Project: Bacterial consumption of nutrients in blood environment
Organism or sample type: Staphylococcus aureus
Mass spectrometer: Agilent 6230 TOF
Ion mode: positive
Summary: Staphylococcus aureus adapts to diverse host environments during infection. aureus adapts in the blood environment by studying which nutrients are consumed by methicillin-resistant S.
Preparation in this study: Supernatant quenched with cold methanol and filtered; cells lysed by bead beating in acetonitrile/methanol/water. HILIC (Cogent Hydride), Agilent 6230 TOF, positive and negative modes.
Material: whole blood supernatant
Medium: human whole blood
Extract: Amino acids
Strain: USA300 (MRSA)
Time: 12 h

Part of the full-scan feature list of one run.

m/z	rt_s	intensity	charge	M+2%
179.099	76	5.3e4	-	-
278.215	76	4.3e4	-	-
664.332	76	4.3e4	-	-
399.130	77	5.6e4	-	-
378.199	77	4.7e4	1	-
365.188	77	4.5e4	-	-
175.112	77	4.2e4	-	-
287.105	78	4.0e5	1	-
265.123	78	1.9e5	-	-
303.079	78	1.9e5	1	-
394.275	78	9.1e4	-	-
109.101	78	5.6e4	-	-
345.145	78	4.2e4	-	-
592.268	78	4.1e4	-	-
472.152	78	3.7e4	-	-
220.121	79	2.9e5	1	-
467.179	79	2.0e5	1	7
132.066	79	1.3e5	-	-
483.154	79	9.1e4	-	-
385.224	79	7.2e4	1	-
445.198	79	6.0e4	-	-
177.054	79	3.9e4	-	-
111.117	80	7.3e5	1	-
129.124	80	3.9e5	-	-
170.156	80	2.1e5	-	-
187.171	80	1.2e5	-	-
69.070	80	9.1e4	-	-
537.398	80	7.2e4	-	-
127.051	80	7.1e4	-	-
366.064	80	6.8e4	-	-
132.100	80	5.6e4	-	-
242.104	80	5.1e4	-	-
350.093	80	4.2e4	-	-
342.209	81	4.1e4	-	-
364.191	81	4.0e4	-	-
130.051	82	1.9e6	1	-
188.095	82	1.1e6	1	-
171.079	82	4.8e5	-	-
190.109	82	1.0e5	-	-
245.132	82	8.5e4	1	-
84.045	82	7.6e4	-	-
138.034	82	6.4e4	-	-
176.097	82	4.7e4	-	-
79.990	83	2.1e5	-	-
211.147	83	1.9e5	1	-
97.005	83	1.3e5	-	-
121.016	83	5.1e4	-	-
251.187	83	3.8e4	-	-
110.097	83	3.7e4	-	-
105.090	84	7.7e5	-	-
295.291	84	3.8e5	1	35
229.115	84	9.0e4	-	-
131.106	84	8.4e4	-	-
177.150	84	5.0e4	-	-
269.189	84	4.8e4	-	-
59.050	85	1.2e7	-	-
117.091	85	7.7e6	-	-
100.077	85	1.9e6	-	-
119.106	85	1.5e6	-	-
84.081	85	6.5e5	1	-
75.044	85	3.0e5	-	-
160.134	85	2.4e5	-	-
133.087	85	2.3e5	-	-
147.104	85	1.9e5	-	-
146.118	85	1.8e5	-	-
75.079	85	1.3e5	-	-
133.119	85	1.1e5	-	-
135.105	85	6.4e4	-	-
102.092	86	7.3e5	1	-
143.119	86	2.2e5	1	-
121.120	86	1.2e5	-	-
55.053	86	4.2e4	-	-
73.065	87	9.7e4	-	-
666.689	87	5.3e4	1	-
259.099	88	4.3e4	-	-
89.061	89	2.0e5	-	-
197.131	89	1.5e5	1	-
134.082	89	3.9e4	-	-
116.106	90	6.9e4	-	-
588.459	90	5.8e4	1	-
605.145	91	6.7e4	1	21
116.070	91	6.4e4	-	-
440.217	91	5.8e4	1	-
192.035	92	1.6e5	1	-
428.375	92	1.3e5	1	14
411.050	92	7.3e4	1	21
273.171	92	6.8e4	-	-
368.429	92	6.1e4	1	-
450.359	92	5.9e4	1	-
354.229	92	5.7e4	-	-
478.316	92	5.5e4	1	-
227.098	92	5.3e4	-	-
389.254	92	3.7e4	-	-
130.160	93	1.3e7	1	-
367.242	93	8.1e5	1	4
171.187	93	7.5e5	1	-
426.362	93	5.0e5	1	-
400.346	93	3.1e5	1	10
188.203	93	2.7e5	1	-
424.347	93	2.7e5	1	-
448.345	93	1.5e5	1	-
328.289	93	1.2e5	1	-
261.128	93	8.6e4	1	-
272.262	93	5.8e4	1	-
123.094	93	4.9e4	-	-
286.277	93	4.6e4	-	-
57.070	93	4.0e4	-	-
331.213	93	3.8e4	-	-
144.983	94	2.8e5	1	45
186.223	94	1.8e5	1	-
549.082	94	9.1e4	1	20
202.219	94	5.8e4	-	-
131.962	94	4.6e4	-	-
644.566	94	4.4e4	1	-
214.255	94	3.8e4	-	-
471.109	95	1.2e5	1	66
148.130	95	8.2e4	-	-
107.106	95	7.9e4	-	-
55.029	95	4.3e4	-	-
358.984	95	3.7e4	-	-
129.102	96	2.1e5	-	-
415.046	96	1.2e5	1	65
83.061	96	6.4e4	-	-
217.091	96	6.2e4	-	-
384.150	96	4.9e4	-	-
203.073	96	4.5e4	-	-
186.055	96	4.1e4	-	-
496.305	96	4.1e4	1	-
157.027	97	1.1e6	1	-
98.984	97	7.3e5	-	-
88.076	97	5.6e5	-	-
215.071	97	1.6e5	1	-
198.055	97	1.6e5	-	-
159.044	97	9.8e4	-	-
140.011	97	8.1e4	-	-
162.148	97	5.8e4	-	-
114.091	98	7.7e5	-	-
104.070	98	2.7e5	-	-
172.134	98	2.1e5	1	-
197.131	98	1.7e5	-	-
155.119	98	1.3e5	-	-
106.090	98	8.8e4	-	-
74.060	98	7.1e4	-	-
87.056	98	6.5e4	-	-
255.173	98	4.4e4	1	-
227.176	98	3.9e4	-	-
228.136	99	4.6e4	-	-
148.099	99	4.2e4	-	-
74.096	100	1.9e6	-	-
195.091	100	1.9e5	-	-
120.107	100	1.6e5	-	-
115.121	100	1.3e5	-	-
181.070	100	4.6e4	-	-
60.046	101	4.9e6	-	-
118.089	101	2.3e6	-	-
101.073	101	8.6e5	-	-
227.100	101	6.6e4	-	-
132.136	101	6.2e4	-	-
189.090	101	4.8e4	-	-
259.104	101	3.9e4	-	-
169.037	103	9.9e4	-	-
109.075	103	7.5e4	-	-
466.114	103	5.1e4	1	56
410.052	103	4.1e4	1	-
455.217	104	2.0e5	1	-
409.187	104	1.1e5	1	20
353.125	104	8.9e4	1	21
186.211	107	4.1e4	1	-
61.030	108	1.3e7	1	-
119.070	108	8.9e6	1	-
102.055	108	2.5e6	1	-
367.230	108	1.8e5	1	-
162.067	108	1.2e5	-	-
149.081	108	1.0e5	-	-
177.113	108	8.6e4	1	-
353.213	108	8.0e4	1	7
135.065	108	7.1e4	-	-
179.083	108	4.7e4	-	-
484.249	108	4.6e4	-	-
76.065	110	5.6e5	1	-
107.070	110	1.3e5	-	-
228.122	110	4.5e4	-	-
134.105	110	4.0e4	-	-
143.084	110	3.8e4	-	-
122.045	111	1.2e5	-	-
539.210	115	8.0e4	1	-
652.247	115	6.2e4	1	12
384.151	115	4.2e4	-	-
466.112	115	4.1e4	1	63
410.049	115	3.6e4	-	-
471.107	115	3.6e4	1	-
455.215	116	2.0e5	1	6
383.138	119	1.6e5	-	-
61.030	120	1.2e7	-	-
367.230	121	1.6e5	-	-
409.176	121	1.2e5	1	22
353.112	121	9.0e4	-	-
353.213	121	6.9e4	1	-
179.081	121	5.1e4	-	-
397.203	121	4.1e4	1	-
59.050	123	1.1e6	-	-
273.087	127	8.5e5	1	1
197.105	127	5.0e4	-	-
334.084	128	2.3e5	1	6
395.082	130	7.2e4	1	-
100.076	131	2.8e6	-	-
158.120	131	5.3e5	1	-
141.102	131	3.1e5	1	-
139.078	131	5.3e4	1	-
410.052	131	4.0e4	-	-
199.147	132	2.8e5	1	-
198.050	132	2.2e5	1	-
160.133	132	9.0e4	-	-
146.116	132	6.1e4	-	-
539.211	132	5.4e4	1	-
466.115	132	4.7e4	1	59
157.027	133	6.5e5	1	-
98.984	133	4.4e5	-	-
409.186	133	1.8e5	1	20
353.124	133	1.7e5	1	21
215.071	133	1.1e5	-	-
159.039	133	7.5e4	-	-
140.011	133	5.0e4	-	-
171.043	134	4.7e4	-	-
212.107	134	4.0e4	-	-
112.999	134	3.6e4	-	-
496.288	135	4.3e4	1	12
397.215	136	4.2e4	1	-
137.046	139	3.5e6	1	-
273.088	139	1.5e6	1	2
195.090	139	4.9e5	1	-
179.088	139	7.2e4	-	-
295.070	139	4.0e4	-	-
178.074	140	5.3e5	-	-
210.137	140	1.0e5	1	-
197.106	140	9.0e4	-	-
266.201	140	9.0e4	1	-
183.090	140	8.8e4	-	-
261.134	140	7.0e4	-	-
262.064	142	1.2e5	1	6
512.097	143	4.3e4	1	-
153.067	145	8.9e4	1	-
126.022	146	2.6e5	1	5
251.040	146	1.7e5	1	9
167.050	146	1.1e5	1	-
184.066	146	7.7e4	-	-
79.021	146	5.3e4	-	-
224.001	146	4.9e4	-	-
376.055	146	4.6e4	-	-
212.106	149	8.9e4	-	-
59.057	150	4.0e6	-	-
117.093	150	2.3e6	-	-
119.099	150	6.9e5	-	-
88.075	150	1.8e5	-	-
133.092	150	6.7e4	-	-
89.062	150	6.2e4	-	-
147.103	150	5.7e4	-	-
159.042	150	4.2e4	-	-
148.129	150	4.1e4	-	-
282.282	151	9.3e4	1	-
75.044	151	8.6e4	-	-
102.088	153	2.9e5	1	-
84.081	153	1.7e5	-	-
143.118	153	7.2e4	-	-
129.102	153	6.8e4	-	-
305.163	153	3.8e4	1	-
158.154	154	7.4e4	-	-
338.345	155	1.8e5	1	5
162.079	155	1.6e5	-	-
482.319	157	7.1e4	1	-
199.110	159	4.7e4	-	-
153.067	160	1.2e5	1	-
216.100	160	3.9e4	-	-
79.021	162	6.9e4	-	-
227.178	162	3.7e4	-	-
126.022	164	2.8e5	1	5
251.040	164	2.0e5	1	11
167.050	164	1.2e5	1	6
184.066	164	8.4e4	1	24
378.196	164	7.4e4	1	-
376.055	164	5.6e4	-	-
773.078	164	4.8e4	1	32
501.069	164	4.5e4	1	24
523.051	165	3.9e4	1	19
466.335	165	3.8e4	1	-
537.538	166	3.7e4	-	-
60.045	171	9.6e6	-	-
118.086	171	4.6e6	-	-
101.071	174	1.5e6	-	-
120.102	174	2.1e5	-	-
106.086	174	1.1e5	-	-
148.098	174	7.0e4	-	-
438.302	174	5.3e4	1	-
133.088	177	5.5e4	-	-
134.082	177	4.5e4	-	-
185.131	180	1.1e5	1	-
482.323	180	1.1e5	1	-
502.296	180	7.0e4	1	-
314.289	180	5.7e4	1	-
525.272	180	4.6e4	-	-
258.221	181	1.4e5	1	-
480.312	183	8.6e4	1	-
206.051	187	9.8e4	1	7
478.296	188	8.7e4	1	-
454.297	190	7.6e4	1	-
482.277	196	4.0e4	-	-
133.094	197	4.7e4	-	-
380.260	199	5.4e4	-	-
258.221	200	1.4e5	1	-
185.132	200	9.8e4	1	-
314.289	200	4.5e4	1	-
207.113	201	6.0e4	-	-
133.090	206	4.2e4	-	-
532.400	212	4.3e4	-	-
443.339	216	4.7e4	-	-
124.086	219	7.0e4	-	-
188.203	221	5.0e4	-	-
278.215	222	4.5e4	-	-
394.356	222	4.3e4	-	-
383.151	224	2.7e5	1	-
399.310	224	5.1e4	-	-
194.120	226	5.3e4	1	-
130.160	227	2.5e6	1	-
245.100	230	3.9e4	-	-
267.082	231	5.8e4	-	-
378.196	232	5.6e4	-	-
527.162	233	7.2e4	1	-
134.118	234	1.1e5	-	-
484.260	235	5.2e4	-	-
171.187	236	1.4e5	-	-
847.552	236	6.5e4	1	17
367.242	244	2.1e5	-	-
183.164	246	3.9e4	-	-
368.245	248	5.6e4	-	-
475.329	254	1.7e5	-	-
148.044	255	4.7e5	1	5
806.568	255	1.4e5	1	-
189.071	255	1.1e5	1	7
453.347	255	5.2e4	1	-
206.096	255	5.0e4	-	-
808.584	258	1.0e5	1	-
527.163	259	5.0e4	1	-
572.153	262	6.9e4	-	-
635.343	262	3.8e4	1	-
267.083	262	3.8e4	-	-
782.570	263	4.6e5	1	-
657.324	267	2.8e5	1	9
804.552	267	1.3e5	1	-
756.555	267	4.0e4	1	-
784.584	268	1.9e5	1	-
134.029	270	3.7e4	-	-
453.347	272	5.8e4	1	-
475.329	273	1.7e5	1	-
758.571	275	4.9e5	1	-
77.078	275	6.6e4	-	-
163.086	277	4.3e5	1	-
146.070	277	2.9e5	-	-
106.045	277	1.3e5	-	-
144.983	277	4.4e4	-	-
780.553	281	2.2e5	1	-
516.247	281	6.7e4	1	10
415.046	281	4.5e4	-	-
76.076	282	1.5e6	-	-
57.020	282	4.9e4	-	-
471.109	283	4.5e4	-	-
180.101	286	2.0e5	-	-
121.016	286	4.2e4	-	-
313.056	286	3.7e4	-	-
152.061	288	9.3e4	1	-
173.080	288	8.5e4	-	-
139.074	289	5.2e5	-	-
174.041	289	1.0e5	-	-
190.018	289	6.9e4	-	-
215.068	289	4.6e4	-	-
426.361	294	1.2e5	1	-
448.345	294	3.7e4	1	-
97.005	295	1.1e5	-	-
424.348	295	8.1e4	1	-
400.345	296	9.9e4	1	-
537.398	296	9.0e4	-	-
79.990	299	1.8e5	-	-
138.037	299	5.7e4	-	-
328.145	299	5.4e4	-	-
121.016	299	4.3e4	-	-
188.126	301	3.8e4	-	-
265.089	302	1.7e5	1	7
796.530	302	6.3e4	1	-
205.100	304	9.5e5	1	-
246.127	304	1.6e5	-	-
243.057	304	8.0e4	-	-
175.074	304	5.3e4	-	-
166.088	305	4.3e6	1	1
207.115	305	1.1e6	1	-
224.131	305	5.1e5	1	-
120.082	305	2.1e5	-	-
760.584	305	2.1e5	1	12
134.045	305	1.9e5	1	-
188.073	305	8.2e4	-	-
810.600	305	8.1e4	1	29
263.143	305	8.1e4	1	-
